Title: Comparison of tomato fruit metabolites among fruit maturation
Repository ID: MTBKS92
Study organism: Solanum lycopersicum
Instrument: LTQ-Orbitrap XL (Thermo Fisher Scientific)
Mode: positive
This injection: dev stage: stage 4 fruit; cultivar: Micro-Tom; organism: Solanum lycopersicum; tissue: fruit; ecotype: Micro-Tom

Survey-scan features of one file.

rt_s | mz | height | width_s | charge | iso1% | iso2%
61 | 332.074 | 1.3e5 | 8 | - | - | -
61 | 122.537 | 9.0e4 | 8 | - | - | -
61 | 383.066 | 8.5e4 | 9 | - | - | -
61 | 749.147 | 8.5e4 | 9 | - | - | -
61 | 232.082 | 7.7e4 | 6 | - | - | -
61 | 381.096 | 7.6e4 | 10 | - | - | -
61 | 131.034 | 6.4e4 | 20 | - | - | -
61 | 295.102 | 4.4e4 | 15 | - | - | -
61 | 194.081 | 4.1e4 | 17 | - | - | -
62 | 289.092 | 3.7e5 | 18 | 1 | 16 | -
62 | 294.118 | 2.0e5 | 13 | - | - | -
62 | 261.037 | 1.5e5 | 18 | - | - | -
62 | 109.028 | 1.3e5 | 14 | - | - | -
62 | 327.461 | 1.2e5 | 7 | - | - | -
62 | 783.217 | 9.8e4 | 15 | - | - | -
62 | 555.026 | 9.7e4 | 16 | - | - | -
62 | 113.023 | 9.5e4 | 27 | - | - | -
62 | 228.108 | 9.3e4 | 20 | - | - | -
62 | 172.097 | 7.7e4 | 15 | - | - | -
62 | 577.974 | 6.3e4 | 11 | - | - | -
62 | 377.084 | 4.7e4 | 11 | - | - | -
62 | 787.103 | 4.5e4 | 7 | - | - | -
62 | 210.097 | 4.4e4 | 17 | - | - | -
63 | 276.108 | 1.1e5 | 12 | - | - | -
63 | 302.039 | 1.1e5 | 14 | - | - | -
63 | 552.177 | 1.1e5 | 12 | - | - | -
63 | 441.100 | 1.0e5 | 14 | - | - | -
63 | 685.240 | 8.7e4 | 14 | - | - | -
63 | 931.186 | 6.0e4 | 7 | - | - | -
63 | 577.939 | 5.7e4 | 8 | - | - | -
63 | 290.076 | 4.8e4 | 10 | - | - | -
64 | 589.070 | 2.6e5 | 13 | 1 | 21 | -
64 | 296.058 | 1.0e5 | 11 | - | - | -
64 | 610.219 | 8.1e4 | 12 | - | - | -
64 | 327.450 | 8.0e4 | 21 | - | - | -
64 | 200.044 | 6.0e4 | 12 | - | - | -
64 | 493.044 | 5.6e4 | 13 | - | - | -
64 | 751.135 | 4.7e4 | 9 | - | - | -
64 | 214.011 | 3.9e4 | 10 | - | - | -
66 | 330.139 | 1.9e5 | 21 | - | - | -
66 | 522.203 | 1.2e5 | 19 | - | - | -
66 | 589.087 | 6.1e4 | 16 | - | - | -
66 | 765.123 | 4.1e4 | 7 | - | - | -
66 | 682.240 | 3.9e4 | 11 | - | - | -
67 | 619.044 | 1.1e5 | 17 | 1 | 30 | -
67 | 272.097 | 4.2e4 | 12 | - | - | -
68 | 427.017 | 3.5e5 | 16 | 1 | 13 | 10
68 | 315.048 | 8.6e4 | 13 | - | - | -
68 | 426.009 | 5.9e4 | 10 | - | - | -
68 | 417.062 | 4.1e4 | 11 | - | - | -
68 | 578.092 | 4.0e4 | 5 | - | - | -
69 | 397.056 | 1.5e5 | 11 | - | - | -
69 | 607.080 | 1.1e5 | 15 | - | - | -
69 | 284.018 | 9.7e4 | 8 | - | - | -
69 | 282.021 | 9.3e4 | 13 | - | - | -
69 | 607.265 | 8.3e4 | 15 | - | - | -
69 | 603.072 | 8.2e4 | 15 | - | - | -
69 | 181.090 | 7.0e4 | 21 | - | - | -
69 | 206.026 | 5.8e4 | 11 | - | - | -
69 | 243.123 | 4.8e4 | 16 | - | - | -
69 | 133.099 | 4.1e4 | 8 | - | - | -
71 | 312.165 | 7.0e4 | 9 | - | - | -
71 | 226.011 | 6.9e4 | 10 | - | - | -
71 | 342.070 | 4.9e4 | 9 | - | - | -
71 | 591.108 | 4.5e4 | 15 | - | - | -
71 | 385.092 | 4.1e4 | 9 | - | - | -
71 | 351.014 | 4.0e4 | 7 | - | - | -
72 | 810.415 | 2.3e5 | 14 | 2 | 77 | -
72 | 454.192 | 1.8e5 | 9 | - | - | -
72 | 175.060 | 1.1e5 | 16 | - | - | -
72 | 305.087 | 8.6e4 | 10 | - | - | -
72 | 517.070 | 8.5e4 | 8 | - | - | -
72 | 369.011 | 6.9e4 | 7 | - | - | -
72 | 171.065 | 5.3e4 | 23 | - | - | -
72 | 411.045 | 4.1e4 | 13 | - | - | -
72 | 337.061 | 4.0e4 | 12 | - | - | -
73 | 440.176 | 1.4e5 | 7 | - | - | -
73 | 322.113 | 1.0e5 | 10 | - | - | -
73 | 394.171 | 6.8e4 | 7 | - | - | -
73 | 818.914 | 6.1e4 | 7 | - | - | -
73 | 569.043 | 5.8e4 | 7 | - | - | -
73 | 189.076 | 5.4e4 | 9 | - | - | -
73 | 1118.723 | 5.2e4 | 11 | 1 | 73 | -
73 | 428.037 | 4.5e4 | 9 | - | - | -
75 | 141.018 | 1.8e5 | 8 | - | - | -
75 | 141.959 | 1.5e5 | 9 | - | - | -
75 | 182.985 | 7.6e4 | 8 | - | - | -
75 | 411.022 | 6.7e4 | 4 | - | - | -
75 | 280.995 | 6.4e4 | 10 | - | - | -
75 | 249.206 | 4.7e4 | 5 | - | - | -
75 | 158.003 | 4.1e4 | 7 | - | - | -
75 | 362.217 | 3.9e4 | 8 | - | - | -
76 | 662.214 | 2.0e5 | 8 | 1 | 25 | -
76 | 316.160 | 7.2e4 | 4 | - | - | -
76 | 299.134 | 4.8e4 | 7 | - | - | -
76 | 149.023 | 4.1e4 | 24 | - | - | -
77 | 232.988 | 2.6e5 | 8 | - | - | -
77 | 655.154 | 2.1e5 | 5 | - | - | -
77 | 238.092 | 2.0e5 | 6 | - | - | -
77 | 594.017 | 1.1e5 | 6 | - | - | -
77 | 386.026 | 9.9e4 | 6 | - | - | -
77 | 577.840 | 4.8e4 | 5 | - | - | -
77 | 393.043 | 4.6e4 | 6 | - | - | -
77 | 577.764 | 4.2e4 | 12 | - | - | -
78 | 222.097 | 3.3e5 | 5 | - | - | -
78 | 151.062 | 3.1e5 | 5 | - | - | -
78 | 402.088 | 3.1e5 | 6 | - | - | -
78 | 152.057 | 3.0e5 | 6 | - | - | -
78 | 332.134 | 3.0e5 | 5 | - | - | -
78 | 276.108 | 2.7e5 | 7 | - | - | -
78 | 152.054 | 2.6e5 | 6 | - | - | -
78 | 189.123 | 2.6e5 | 5 | - | - | -
78 | 664.116 | 2.5e5 | 6 | - | - | -
78 | 157.013 | 2.5e5 | 5 | - | - | -
78 | 324.059 | 2.2e5 | 5 | - | - | -
78 | 385.061 | 2.2e5 | 3 | - | - | -
78 | 102.037 | 2.2e5 | 5 | - | - | -
78 | 131.016 | 2.0e5 | 3 | - | - | -
78 | 470.144 | 2.0e5 | 3 | - | - | -
78 | 337.076 | 1.9e5 | 6 | - | - | -
78 | 536.161 | 1.9e5 | 3 | - | - | -
78 | 233.113 | 1.8e5 | 5 | - | - | -
78 | 356.119 | 1.7e5 | 6 | - | - | -
78 | 256.129 | 1.7e5 | 3 | - | - | -
78 | 309.088 | 1.7e5 | 3 | - | - | -
78 | 239.113 | 1.6e5 | 5 | - | - | -
78 | 556.092 | 1.6e5 | 5 | - | - | -
78 | 344.134 | 1.5e5 | 5 | - | - | -
78 | 446.150 | 1.4e5 | 6 | - | - | -
78 | 339.092 | 1.4e5 | 6 | - | - | -
78 | 139.003 | 1.4e5 | 5 | - | - | -
78 | 482.107 | 1.3e5 | 6 | - | - | -
78 | 258.108 | 1.2e5 | 5 | - | - | -
78 | 274.092 | 1.2e5 | 5 | - | - | -
78 | 134.063 | 7.7e4 | 10 | - | - | -
78 | 256.139 | 7.4e4 | 5 | - | - | -
78 | 577.876 | 7.1e4 | 6 | - | - | -
78 | 172.060 | 6.7e4 | 12 | - | - | -
78 | 510.123 | 6.3e4 | 3 | - | - | -
78 | 786.142 | 4.8e4 | 5 | - | - | -
78 | 232.994 | 4.4e4 | 6 | - | - | -
78 | 174.112 | 4.0e4 | 11 | - | - | -
80 | 250.038 | 3.5e5 | 5 | - | - | -
80 | 215.016 | 2.9e5 | 10 | - | - | -
80 | 188.092 | 2.3e5 | 7 | - | - | -
80 | 259.092 | 1.8e5 | 3 | - | - | -
80 | 154.086 | 1.6e5 | 5 | - | - | -
80 | 170.081 | 1.5e5 | 7 | - | - | -
80 | 307.083 | 1.3e5 | 5 | - | - | -
80 | 192.087 | 1.2e5 | 6 | - | - | -
80 | 144.102 | 1.1e5 | 7 | - | - | -
80 | 404.035 | 1.0e5 | 5 | - | - | -
80 | 123.055 | 9.7e4 | 7 | - | - | -
80 | 327.458 | 9.6e4 | 16 | - | - | -
80 | 211.058 | 8.0e4 | 10 | - | - | -
80 | 594.115 | 5.5e4 | 5 | - | - | -
80 | 137.060 | 5.3e4 | 7 | - | - | -
80 | 577.790 | 5.2e4 | 16 | - | - | -
80 | 282.082 | 4.7e4 | 5 | - | - | -
80 | 152.071 | 4.3e4 | 11 | - | - | -
80 | 600.060 | 4.0e4 | 5 | - | - | -
81 | 615.035 | 2.7e5 | 8 | 1 | 20 | -
81 | 384.114 | 2.3e5 | 6 | - | - | -
81 | 407.031 | 1.9e5 | 10 | - | - | -
81 | 148.060 | 1.6e5 | 12 | - | - | -
81 | 344.091 | 1.2e5 | 6 | - | - | -
81 | 367.087 | 1.0e5 | 6 | - | - | -
81 | 348.129 | 9.5e4 | 6 | - | - | -
81 | 158.045 | 8.6e4 | 15 | - | - | -
81 | 131.034 | 8.0e4 | 8 | - | - | -
81 | 807.062 | 7.0e4 | 7 | - | - | -
81 | 236.076 | 6.7e4 | 6 | - | - | -
81 | 424.102 | 6.6e4 | 5 | - | - | -
81 | 436.985 | 6.2e4 | 7 | - | - | -
81 | 577.825 | 5.1e4 | 12 | - | - | -
81 | 174.076 | 5.1e4 | 5 | - | - | -
82 | 437.973 | 3.3e5 | 10 | - | - | -
82 | 388.181 | 2.4e5 | 6 | - | - | -
82 | 287.980 | 1.6e5 | 11 | - | - | -
82 | 338.075 | 1.5e5 | 5 | - | - | -
82 | 212.008 | 1.2e5 | 6 | - | - | -
82 | 208.064 | 8.7e4 | 10 | - | - | -
82 | 423.008 | 7.6e4 | 10 | - | - | -
82 | 393.983 | 6.5e4 | 10 | - | - | -
82 | 219.134 | 6.0e4 | 8 | - | - | -
82 | 286.092 | 5.9e4 | 11 | - | - | -
82 | 205.082 | 5.6e4 | 22 | - | - | -
82 | 189.059 | 5.0e4 | 19 | - | - | -
82 | 342.140 | 4.2e4 | 6 | - | - | -
83 | 437.104 | 2.5e5 | 5 | - | - | -
83 | 314.144 | 2.3e5 | 6 | - | - | -
83 | 241.155 | 2.1e5 | 24 | 1 | 17 | -
83 | 454.130 | 1.9e5 | 5 | - | - | -
83 | 253.128 | 9.2e4 | 7 | - | - | -
83 | 270.155 | 5.7e4 | 5 | - | - | -
84 | 105.055 | 3.1e5 | 5 | - | - | -
84 | 267.107 | 2.5e5 | 6 | - | - | -
84 | 305.063 | 1.4e5 | 5 | - | - | -
84 | 194.085 | 1.4e5 | 7 | - | - | -
84 | 322.150 | 4.7e4 | 7 | - | - | -
